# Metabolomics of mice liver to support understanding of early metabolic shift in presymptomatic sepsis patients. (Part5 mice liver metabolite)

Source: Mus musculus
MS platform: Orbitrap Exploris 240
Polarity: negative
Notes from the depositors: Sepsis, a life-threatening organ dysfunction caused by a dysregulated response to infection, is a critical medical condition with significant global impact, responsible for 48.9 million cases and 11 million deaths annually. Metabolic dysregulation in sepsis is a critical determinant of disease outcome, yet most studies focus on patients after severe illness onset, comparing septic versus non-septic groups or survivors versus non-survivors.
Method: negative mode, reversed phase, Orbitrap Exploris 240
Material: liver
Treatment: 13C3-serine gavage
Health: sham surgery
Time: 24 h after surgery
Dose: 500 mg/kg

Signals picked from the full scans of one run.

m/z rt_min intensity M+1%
102.933 9.01 7.4e4 -
349.903 9.03 4.5e4 -
408.101 9.05 1.8e5 -
418.130 9.05 1.4e5 -
398.072 9.05 1.2e5 -
400.069 9.05 6.4e4 -
489.174 9.05 5.8e4 -
126.881 9.06 2.2e5 -
128.878 9.06 1.4e5 -
431.107 9.06 6.8e4 -
410.098 9.06 6.2e4 -
438.178 9.06 5.9e4 -
421.188 9.06 5.6e4 -
199.887 9.06 5.1e4 -
482.138 9.07 1.2e5 -
505.244 9.07 4.5e4 -
495.115 9.08 2.5e5 25
459.139 9.08 2.2e5 28
514.148 9.08 1.4e5 -
383.221 9.08 7.2e4 -
417.208 9.08 6.3e4 -
434.137 9.08 5.3e4 -
593.100 9.08 5.1e4 -
738.022 9.08 5.0e4 -
550.125 9.09 6.3e4 -
223.902 9.10 1.2e5 -
241.914 9.10 6.7e4 -
455.188 9.10 5.8e4 -
496.790 9.10 4.6e4 -
747.692 9.11 5.5e4 -
443.332 9.14 1.8e5 29
532.220 9.14 9.8e4 -
542.249 9.14 9.0e4 45
102.934 9.14 7.5e4 -
288.936 9.14 4.5e4 -
522.193 9.15 4.7e4 -
257.920 9.15 4.6e4 -
462.878 9.16 7.3e4 -
486.787 9.16 5.2e4 -
489.214 9.17 1.6e5 35
506.205 9.17 1.0e5 -
557.202 9.17 1.0e5 -
567.158 9.17 7.6e4 -
219.951 9.18 1.1e5 -
210.867 9.18 6.3e4 -
324.835 9.18 4.9e4 -
793.691 9.18 4.5e4 -
191.932 9.19 5.0e4 -
327.831 9.19 4.6e4 -
149.004 9.19 4.5e4 -
289.895 9.20 4.9e4 -
175.962 9.23 5.1e4 -
709.991 9.26 1.5e5 43
418.130 9.26 1.2e5 -
223.902 9.26 1.0e5 -
510.133 9.26 9.6e4 -
520.162 9.26 8.9e4 -
461.178 9.26 5.5e4 -
490.131 9.26 5.2e4 -
423.075 9.26 5.0e4 -
373.204 9.27 1.5e5 -
421.079 9.27 1.5e5 -
480.103 9.27 1.1e5 -
699.962 9.27 1.0e5 -
102.934 9.27 7.9e4 -
402.066 9.27 6.5e4 -
431.107 9.27 6.2e4 -
701.960 9.27 5.4e4 -
470.074 9.27 5.1e4 -
393.894 9.27 4.8e4 -
434.049 9.27 4.6e4 -
619.289 9.29 2.1e5 36
250.145 9.31 7.1e4 -
308.864 9.31 5.1e4 -
390.872 9.32 4.7e4 -
371.292 9.33 6.6e4 -
271.893 9.34 7.8e4 -
102.934 9.34 7.6e4 -
219.951 9.35 9.6e4 -
204.897 9.35 4.8e4 -
738.767 9.36 5.3e4 -
212.921 9.38 5.5e4 -
462.878 9.39 7.8e4 -
102.933 9.40 7.4e4 -
494.192 9.40 6.2e4 -
361.167 9.41 7.5e4 -
378.157 9.41 5.6e4 -
529.306 9.42 3.1e5 31
794.085 9.42 5.0e4 -
482.166 9.43 1.9e5 23
492.195 9.43 1.6e5 31
410.162 9.43 9.5e4 -
223.901 9.43 9.4e4 -
539.102 9.43 8.8e4 -
502.224 9.43 8.8e4 -
393.172 9.44 2.7e5 17
471.115 9.44 1.4e5 -
461.160 9.44 1.2e5 27
505.173 9.44 7.3e4 -
675.077 9.44 6.8e4 -
622.762 9.44 6.8e4 -
607.090 9.45 7.5e4 -
529.147 9.45 5.2e4 -
229.874 9.46 1.1e5 -
666.060 9.46 5.9e4 -
102.934 9.47 1.0e5 -
305.870 9.47 4.7e4 -
451.808 9.47 4.7e4 -
573.332 9.48 2.3e5 32
219.951 9.51 1.1e5 -
171.947 9.52 4.6e4 -
174.926 9.52 4.5e4 -
155.897 9.53 4.5e4 -
573.789 9.53 4.5e4 -
617.358 9.54 1.3e5 -
250.884 9.54 4.9e4 -
102.933 9.55 7.6e4 -
478.777 9.56 5.4e4 -
661.385 9.58 9.1e4 -
163.897 9.61 1.1e5 -
705.411 9.61 6.8e4 -
158.939 9.61 5.0e4 -
205.014 9.62 6.4e4 -
219.951 9.65 1.0e5 -
102.933 9.66 6.5e4 -
204.018 9.67 5.7e4 -
223.902 9.69 1.2e5 -
102.933 9.73 6.0e4 -
362.941 9.74 5.2e4 -
183.856 9.77 8.2e4 -
200.859 9.77 7.9e4 -
284.878 9.77 4.7e4 -
556.764 9.78 5.7e4 -
302.874 9.78 4.5e4 -
219.951 9.81 1.0e5 -
462.878 9.81 7.4e4 -
417.849 9.82 4.5e4 -
598.854 9.86 5.1e4 -
223.901 9.87 1.2e5 -
489.825 9.90 4.5e4 -
102.933 9.91 6.5e4 -
219.951 9.92 1.1e5 -
223.901 9.98 1.2e5 -
619.016 9.98 5.4e4 -
596.010 9.99 2.0e5 49
186.934 9.99 4.6e4 -
327.906 10.00 4.6e4 -
241.914 10.01 7.4e4 -
475.175 10.01 5.7e4 -
171.947 10.01 5.3e4 -
216.870 10.01 4.6e4 -
407.188 10.02 1.4e5 25
156.895 10.02 4.6e4 -
632.319 10.03 1.1e5 34
195.874 10.03 9.4e4 -
328.098 10.04 3.0e5 22
102.934 10.04 8.7e4 -
390.098 10.04 6.2e4 -
341.076 10.04 6.2e4 -
384.874 10.04 4.7e4 -
500.279 10.05 5.6e4 -
380.070 10.05 5.0e4 -
172.894 10.09 4.8e4 -
738.767 10.09 4.7e4 -
396.891 10.11 7.9e4 -
102.934 10.11 7.7e4 -
223.901 10.14 1.2e5 -
270.971 10.16 4.5e4 -
260.917 10.17 5.1e4 -
463.890 10.19 4.9e4 -
123.902 10.20 2.3e5 -
219.951 10.20 1.2e5 -
358.841 10.21 4.5e4 -
529.803 10.22 3.2e5 -
515.823 10.22 1.2e5 -
200.859 10.22 9.2e4 -
527.808 10.22 6.8e4 -
500.784 10.22 5.1e4 -
297.925 10.22 5.1e4 -
464.164 10.22 5.0e4 -
102.933 10.24 6.8e4 -
83.931 10.26 4.9e4 -
224.908 10.27 6.3e4 -
223.901 10.28 1.2e5 -
257.920 10.28 4.6e4 -
444.182 10.31 4.7e4 -
223.901 10.33 1.0e5 -
410.812 10.35 5.9e4 -
452.923 10.35 4.5e4 -
557.814 10.36 5.1e4 -
102.933 10.37 6.6e4 -
223.902 10.40 1.2e5 -
564.331 10.40 5.6e4 -
241.914 10.43 7.4e4 -
158.939 10.43 5.2e4 -
604.792 10.44 5.5e4 -
425.258 10.45 2.5e5 22
223.901 10.47 1.1e5 -
219.951 10.47 1.0e5 -
102.934 10.47 7.8e4 -
